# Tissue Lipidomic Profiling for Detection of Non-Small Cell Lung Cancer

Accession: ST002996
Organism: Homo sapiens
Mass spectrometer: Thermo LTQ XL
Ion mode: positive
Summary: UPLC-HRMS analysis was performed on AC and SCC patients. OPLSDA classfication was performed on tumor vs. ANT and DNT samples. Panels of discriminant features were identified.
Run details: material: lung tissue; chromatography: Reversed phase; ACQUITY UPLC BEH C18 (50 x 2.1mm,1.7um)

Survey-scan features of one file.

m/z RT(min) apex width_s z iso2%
493.2923 1.03 4.6e6 9 1 -
732.4433 1.03 4.3e6 13 1 -
762.4538 1.03 4.3e6 14 1 25
339.2892 1.03 4.1e6 30 - -
692.4122 1.03 4.0e6 13 1 -
688.5198 1.03 3.9e6 9 1 -
530.3473 1.03 3.8e6 5 1 -
242.2112 1.03 3.5e6 11 - -
744.4430 1.03 3.4e6 13 1 -
366.3210 1.03 3.2e6 9 - -
830.5530 1.03 3.1e6 15 - -
624.3868 1.03 3.1e6 19 1 -
296.2945 1.03 3.0e6 9 - -
704.4123 1.03 3.0e6 16 1 -
408.2870 1.03 2.7e6 12 - -
576.3306 1.03 2.4e6 13 - -
918.5319 1.03 2.3e6 18 - -
242.2839 1.03 2.2e6 9 - -
720.4419 1.03 2.0e6 15 - -
746.5621 1.03 2.0e6 13 - -
337.2006 1.03 1.9e6 7 - -
313.2735 1.03 1.7e6 20 - -
916.5178 1.03 1.6e6 14 - -
708.4070 1.03 1.6e6 18 - -
900.5216 1.03 1.6e6 27 - -
632.3542 1.03 1.6e6 11 - -
678.3972 1.03 1.6e6 15 - -
475.2817 1.03 1.4e6 5 - -
133.1010 1.03 1.4e6 17 - -
462.2974 1.03 1.1e6 15 - -
589.3269 1.03 1.1e6 5 - -
832.5669 1.03 1.1e6 18 - -
688.4175 1.05 5.5e6 11 1 -
706.4279 1.05 4.7e6 16 1 -
596.3548 1.05 4.7e6 11 1 -
452.2768 1.05 4.4e6 11 - -
314.3050 1.05 3.7e6 11 1 -
392.3130 1.05 3.6e6 11 - -
507.2712 1.05 3.6e6 7 - -
392.2924 1.05 2.6e6 9 - -
694.4272 1.05 2.5e6 15 1 -
702.5349 1.05 2.4e6 13 1 -
399.3575 1.05 2.3e6 7 - -
700.4159 1.05 1.7e6 24 - -
730.4272 1.05 1.6e6 19 - -
664.3819 1.05 1.3e6 22 - -
788.4695 1.05 1.3e6 27 - -
790.5880 1.05 1.2e6 7 - -
598.3713 1.05 1.2e6 5 - -
633.3956 1.05 1.1e6 13 - -
540.4467 1.05 8.8e5 7 - -
305.2684 1.05 8.4e5 7 - -
534.2957 1.07 5.7e6 9 1 -
368.3520 1.07 4.9e6 7 1 -
312.3257 1.07 4.2e6 11 - -
572.3710 1.07 2.9e6 11 - -
616.3596 1.07 2.9e6 11 - -
702.4330 1.07 2.8e6 15 1 -
674.4020 1.07 2.2e6 17 - -
902.5375 1.07 2.2e6 36 - -
708.4419 1.07 2.0e6 13 1 -
435.3329 1.07 1.7e6 7 - -
524.3342 1.07 1.5e6 5 - -
666.3609 1.07 1.4e6 11 - -
240.2319 1.07 1.2e6 25 - -
679.4024 1.07 1.2e6 9 - -
728.4481 1.07 1.2e6 30 - -
517.3707 1.07 1.1e6 14 - -
723.4624 1.07 1.1e6 11 - -
489.3185 1.07 1.1e6 8 - -
640.3821 1.07 1.1e6 7 - -
533.3445 1.07 1.0e6 7 - -
638.4014 1.09 5.5e6 13 1 -
228.2320 1.09 5.2e6 9 - -
390.2767 1.09 3.8e6 9 1 -
526.4102 1.09 3.6e6 10 1 -
658.5095 1.09 3.2e6 13 1 -
648.3862 1.09 2.7e6 11 - -
167.0127 1.09 2.4e6 47 - -
991.6709 1.09 2.3e6 6 - -
634.3714 1.09 1.9e6 21 - -
884.5269 1.09 1.4e6 48 - -
646.3713 1.09 1.4e6 14 - -
748.4737 1.09 1.3e6 17 - -
124.0829 1.09 1.3e6 6 - -
860.4892 1.09 1.0e6 27 - -
433.3786 1.09 7.9e5 7 - -
706.3922 1.09 7.6e5 14 - -
335.2940 1.10 4.9e6 10 - -
622.3710 1.10 4.8e6 15 1 -
614.4832 1.10 4.6e6 11 1 -
632.3917 1.10 3.7e6 11 - -
410.3738 1.10 2.4e6 14 - -
574.3501 1.10 2.0e6 21 - -
367.3317 1.10 1.9e6 8 - -
714.4335 1.10 1.9e6 13 - -
706.4632 1.10 1.7e6 9 - -
608.3559 1.10 1.7e6 19 - -
397.3785 1.10 1.7e6 6 - -
473.3447 1.10 1.6e6 12 - -
291.2679 1.10 1.6e6 7 - -
722.4588 1.10 1.3e6 15 - -
453.3246 1.10 1.2e6 30 - -
658.3698 1.10 1.0e6 9 - -
694.3916 1.10 9.5e5 19 - -
910.5287 1.10 9.5e5 25 - -
676.3817 1.10 8.6e5 26 - -
858.4729 1.10 8.1e5 10 - -
842.4797 1.10 7.7e5 13 - -
637.3048 1.14 4.7e6 7 1 -
652.4170 1.14 4.5e6 11 1 -
380.3367 1.14 4.1e6 9 - -
363.3102 1.14 2.8e6 8 - -
660.3868 1.14 2.3e6 15 - -
316.2304 1.14 1.7e6 10 - -
736.4374 1.14 1.4e6 24 - -
590.3460 1.14 1.0e6 21 - -
526.4312 1.18 5.6e6 11 1 -
666.4331 1.18 5.5e6 11 1 -
319.2841 1.18 3.5e6 8 - -
548.3709 1.18 3.0e6 10 - -
336.3106 1.18 2.6e6 8 - -
538.3136 1.18 2.4e6 8 - -
533.5036 1.18 1.5e6 10 - -
429.3184 1.18 1.5e6 11 - -
508.3029 1.18 1.3e6 13 - -
686.4018 1.18 1.3e6 18 - -
654.4323 1.18 1.2e6 11 - -
892.5174 1.18 1.2e6 26 - -
575.4126 1.18 1.2e6 9 - -
560.3344 1.18 9.0e5 18 - -
591.3868 1.18 8.8e5 12 - -
482.4052 1.21 4.8e6 15 1 -
680.4126 1.21 1.8e6 28 - -
531.3867 1.21 1.3e6 12 - -
806.4808 1.21 1.3e6 21 - -
275.2580 1.21 9.2e5 23 - -
672.4227 1.24 5.7e6 14 1 -
328.3207 1.24 5.4e6 13 1 -
438.3787 1.24 3.7e6 15 1 -
494.3413 1.24 2.8e6 10 1 -
522.3200 1.24 2.6e6 13 - -
487.3605 1.24 2.4e6 12 - -
443.3342 1.24 2.4e6 10 - -
310.3103 1.24 1.9e6 15 - -
394.3526 1.24 1.9e6 19 - -
503.3343 1.24 1.2e6 8 - -
149.1324 1.24 7.3e5 10 - -
583.3239 1.27 5.6e6 10 1 -
601.3343 1.27 4.6e6 10 1 -
330.2999 1.27 3.3e6 8 - -
341.3048 1.27 3.0e6 23 - -
630.3762 1.27 2.1e6 17 - -
506.3606 1.27 1.7e6 14 - -
620.3558 1.27 1.7e6 25 - -
242.2476 1.27 1.5e6 17 - -
399.3085 1.27 9.8e5 9 - -
238.2163 1.27 9.7e5 10 - -
752.4336 1.31 2.2e6 9 1 -
533.4309 1.31 2.0e6 9 - -
280.2796 1.31 1.9e6 15 - -
364.2156 1.31 1.9e6 15 - -
699.3707 1.31 1.6e6 13 - -
224.2007 1.31 1.5e6 11 - -
548.3343 1.31 1.4e6 11 - -
210.1851 1.31 1.4e6 17 - -
439.3415 1.31 1.3e6 13 - -
302.2451 1.31 1.3e6 8 - -
280.2763 1.31 1.2e6 11 - -
553.5300 1.31 1.2e6 19 - -
610.3332 1.31 1.2e6 13 - -
638.3668 1.31 1.1e6 6 - -
196.1695 1.31 9.0e5 15 - -
280.2429 1.31 8.3e5 10 - -
751.4576 1.31 8.2e5 11 - -
280.3915 1.31 6.7e5 9 - -
408.2929 1.34 5.1e6 7 1 -
440.3730 1.34 4.3e6 13 1 -
734.4592 1.34 2.6e6 22 1 -
696.4446 1.34 2.1e6 11 1 51
624.3488 1.34 1.9e6 13 1 -
564.3304 1.34 1.7e6 19 - -
414.3936 1.34 1.5e6 5 - -
712.4383 1.34 1.2e6 8 - -
760.5768 1.34 1.1e6 5 - -
536.3699 1.34 1.1e6 11 - -
350.3263 1.34 1.0e6 13 - -
731.4676 1.34 9.7e5 33 - -
186.0437 1.34 7.9e5 18 - -
562.3501 1.36 5.2e6 15 1 -
694.4283 1.36 3.6e6 13 1 -
592.3605 1.36 3.6e6 13 - -
268.2633 1.36 2.7e6 13 - -
440.3146 1.36 2.2e6 9 1 -
513.3186 1.36 1.7e6 11 - -
652.4455 1.36 1.6e6 15 - -
612.7608 1.36 1.4e6 7 - -
495.3079 1.36 1.3e6 9 - -
369.3834 1.36 1.2e6 9 - -
627.4367 1.36 9.8e5 5 - -
834.4746 1.36 8.9e5 15 - -
333.2994 1.36 8.0e5 11 - -
122.1258 1.36 7.3e5 13 - -
803.4475 1.36 6.8e5 7 - -
644.4281 1.38 2.9e6 14 1 -
716.5516 1.38 1.4e6 9 - -
583.0752 1.38 1.4e6 5 3 -
600.3664 1.38 1.4e6 23 - -
888.1107 1.38 1.2e6 7 - -
631.3789 1.38 9.3e5 13 - -
754.4665 1.38 7.8e5 12 - -
171.1491 1.38 6.2e5 13 - -
746.4592 1.40 4.8e6 11 1 -
435.3943 1.40 3.6e6 11 1 -
687.4416 1.40 3.5e6 16 - -
876.5223 1.40 3.3e6 36 1 -
608.4283 1.40 2.8e6 16 1 -
760.4748 1.40 2.6e6 16 1 -
790.4854 1.40 2.5e6 13 1 -
370.3677 1.40 2.4e6 9 - -
652.3816 1.40 2.3e6 11 1 -
632.4278 1.40 2.3e6 16 1 -
821.5692 1.40 2.1e6 7 - -
894.5334 1.40 2.0e6 40 - -
843.5831 1.40 1.9e6 9 2 -
750.4541 1.40 1.9e6 20 - -
672.5246 1.40 1.7e6 11 - -
190.1259 1.40 1.6e6 6 - -
772.4746 1.40 1.5e6 25 - -
865.5967 1.40 1.4e6 7 2 -
568.4003 1.40 1.3e6 6 - -
357.3106 1.40 1.1e6 11 - -
656.3918 1.40 1.1e6 26 - -
539.3839 1.40 1.0e6 6 - -
466.3305 1.40 1.0e6 6 - -
294.2791 1.40 9.5e5 7 - -
604.3606 1.42 5.6e6 11 1 -
618.3763 1.42 3.2e6 32 1 -
624.3868 1.42 2.7e6 10 1 -
628.4989 1.42 2.5e6 9 - -
799.5572 1.42 2.2e6 8 2 -
395.3635 1.42 2.0e6 6 - -
380.3519 1.42 1.3e6 20 - -
554.0594 1.42 1.2e6 6 - -
656.4270 1.42 9.9e5 12 - -
716.4489 1.45 3.8e6 13 1 -
584.4725 1.45 2.4e6 12 - -
755.5300 1.45 2.0e6 8 2 -
777.5436 1.45 1.9e6 7 2 -
530.4051 1.45 1.9e6 10 - -
388.3934 1.45 1.3e6 11 - -
836.4910 1.45 1.1e6 22 - -
690.3976 1.45 1.0e6 9 - -
858.5121 1.45 8.8e5 27 - -
862.5055 1.45 7.8e5 24 - -
690.4329 1.48 3.9e6 18 1 -
374.3626 1.48 3.2e6 13 - -
316.3208 1.48 3.2e6 8 - -
540.4467 1.48 2.3e6 16 1 -
566.3816 1.48 1.9e6 12 - -
821.4996 1.48 1.4e6 28 - -
545.4023 1.48 1.3e6 12 - -
610.4065 1.48 1.2e6 9 - -
626.4026 1.48 1.0e6 10 - -
704.4487 1.52 5.6e6 15 1 -
538.5384 1.52 4.4e6 10 - -
606.3763 1.52 4.2e6 37 1 -
646.4432 1.52 3.9e6 14 1 27
634.4428 1.52 3.2e6 14 1 -
658.4432 1.52 3.0e6 15 1 -
1047.7328 1.52 2.4e6 8 - -
711.5036 1.52 1.8e6 12 - -
496.3758 1.52 1.6e6 15 - -
501.3758 1.52 1.6e6 14 - -
774.4901 1.52 1.2e6 25 - -
689.4900 1.52 1.2e6 12 - -
472.3995 1.52 1.2e6 13 - -
302.2452 1.52 9.6e5 11 - -
736.4737 1.52 9.0e5 17 - -
614.3812 1.55 5.1e6 14 1 -
712.4538 1.55 4.2e6 14 1 -
670.4435 1.55 4.0e6 15 1 -
634.4077 1.55 3.3e6 16 1 -
592.3972 1.55 3.3e6 13 1 -
496.4202 1.55 3.1e6 13 - -
842.5162 1.55 3.0e6 21 1 -
822.5475 1.55 3.0e6 16 - -
692.4481 1.55 2.8e6 48 1 -
642.3761 1.55 2.7e6 14 1 -
330.2456 1.55 2.5e6 15 - -
546.3531 1.55 2.1e6 16 - -
668.3908 1.55 1.8e6 11 - -
135.1167 1.55 1.7e6 16 - -
429.2966 1.55 1.4e6 36 - -
340.2845 1.55 1.2e6 13 - -
708.4801 1.55 1.2e6 11 - -
824.5062 1.55 1.2e6 18 - -
329.3241 1.55 1.2e6 18 - -
800.4691 1.55 1.1e6 22 - -
667.4756 1.55 9.0e5 8 - -
343.2953 1.55 8.5e5 22 - -
845.4988 1.55 8.5e5 53 - -
236.1491 1.55 7.9e5 62 - -
885.5295 1.55 7.5e5 14 - -
550.3862 1.58 5.5e6 12 - -
212.2007 1.58 4.1e6 17 - -
282.4079 1.58 4.0e6 13 - -
680.4483 1.58 3.7e6 10 1 -
845.5353 1.58 3.4e6 27 - -
354.2998 1.58 3.1e6 11 - -
240.2319 1.58 2.8e6 17 - -
886.5433 1.58 2.8e6 35 1 -
452.3940 1.58 2.8e6 14 - -
447.3465 1.58 2.6e6 10 - -
327.3369 1.58 2.1e6 12 - -
322.2737 1.58 2.0e6 13 - -
282.3137 1.58 1.5e6 9 - -
457.3496 1.58 1.5e6 15 - -
647.5030 1.58 1.4e6 15 - -
566.3452 1.58 1.3e6 39 - -
149.1324 1.58 1.3e6 13 - -
336.2894 1.58 1.3e6 13 - -
742.4641 1.58 9.9e5 15 - -
226.2162 1.61 3.6e6 12 - -
198.1851 1.61 3.4e6 18 - -
366.2313 1.61 2.1e6 24 - -
640.3966 1.61 2.0e6 15 - -
170.1538 1.61 2.0e6 17 - -
644.3911 1.61 2.0e6 31 - -
142.1226 1.61 1.8e6 22 - -
604.3961 1.61 1.6e6 18 - -
787.4944 1.61 1.3e6 49 - -
660.4586 1.61 1.2e6 15 - -
163.1479 1.61 1.2e6 15 - -
144.0806 1.61 1.1e6 21 - -
342.3366 1.61 1.0e6 10 - -
914.5733 1.61 9.5e5 58 - -
576.3652 1.61 8.9e5 17 - -
714.4693 1.65 5.2e6 15 - -
870.5479 1.65 5.1e6 28 - -
788.5425 1.65 5.0e6 15 - -
726.4696 1.65 4.7e6 14 1 -
826.5218 1.65 4.0e6 11 1 -
282.3001 1.65 3.7e6 15 - -
864.5568 1.65 3.3e6 27 - -
616.3969 1.65 2.8e6 18 1 -
730.4640 1.65 2.2e6 37 - -
636.4590 1.65 2.2e6 11 - -
442.3884 1.65 1.9e6 11 - -
282.2487 1.65 1.8e6 15 - -
868.5320 1.65 1.8e6 32 1 -
758.4950 1.65 1.7e6 30 - -
802.5219 1.65 1.6e6 27 1 -
408.3679 1.65 1.5e6 11 - -
820.5329 1.65 1.4e6 26 - -
823.5505 1.65 1.4e6 17 - -
156.1382 1.65 1.3e6 13 - -
651.4056 1.65 1.3e6 13 - -
734.4938 1.65 1.3e6 15 - -
762.5264 1.65 1.1e6 11 - -
398.3625 1.65 1.1e6 9 - -
653.4215 1.65 1.0e6 22 - -
281.6843 1.65 9.9e5 9 - -
760.5106 1.65 9.5e5 23 - -
114.0664 1.65 8.8e5 37 - -
128.1070 1.65 8.8e5 9 - -
177.1636 1.65 8.7e5 9 - -
388.3934 1.65 7.8e5 19 - -
806.5142 1.65 7.4e5 25 - -
722.4961 1.65 7.1e5 9 - -
694.4645 1.67 5.7e6 11 1 -
814.5578 1.67 5.5e6 21 - -
122.0813 1.67 4.7e6 18 - -
863.5459 1.67 3.8e6 27 - -
590.3817 1.67 3.1e6 22 1 -
744.4797 1.67 2.7e6 11 1 -
855.5563 1.67 2.4e6 66 - -
184.1694 1.67 2.4e6 17 - -
612.3658 1.67 1.9e6 9 - -
684.4230 1.67 1.9e6 13 1 -
746.4944 1.67 1.7e6 21 - -
299.3058 1.67 1.6e6 15 - -
323.3055 1.67 1.4e6 13 - -
662.4739 1.67 1.4e6 11 - -
920.5481 1.67 1.3e6 51 - -
366.2997 1.67 1.2e6 25 - -
689.5220 1.67 1.2e6 5 - -
682.4643 1.67 1.2e6 9 - -
600.3654 1.67 9.8e5 7 - -
732.4796 1.69 3.4e6 15 1 -
698.4750 1.69 2.2e6 11 1 -
756.4796 1.69 1.6e6 25 - -
226.1799 1.69 1.4e6 19 - -
826.4848 1.69 1.1e6 49 - -
720.4772 1.69 1.0e6 30 - -
670.4082 1.69 1.0e6 32 - -
357.3555 1.69 9.5e5 15 - -
319.3034 1.69 8.3e5 45 - -
786.4900 1.70 2.9e6 48 - -
398.4355 1.70 2.7e6 12 - -
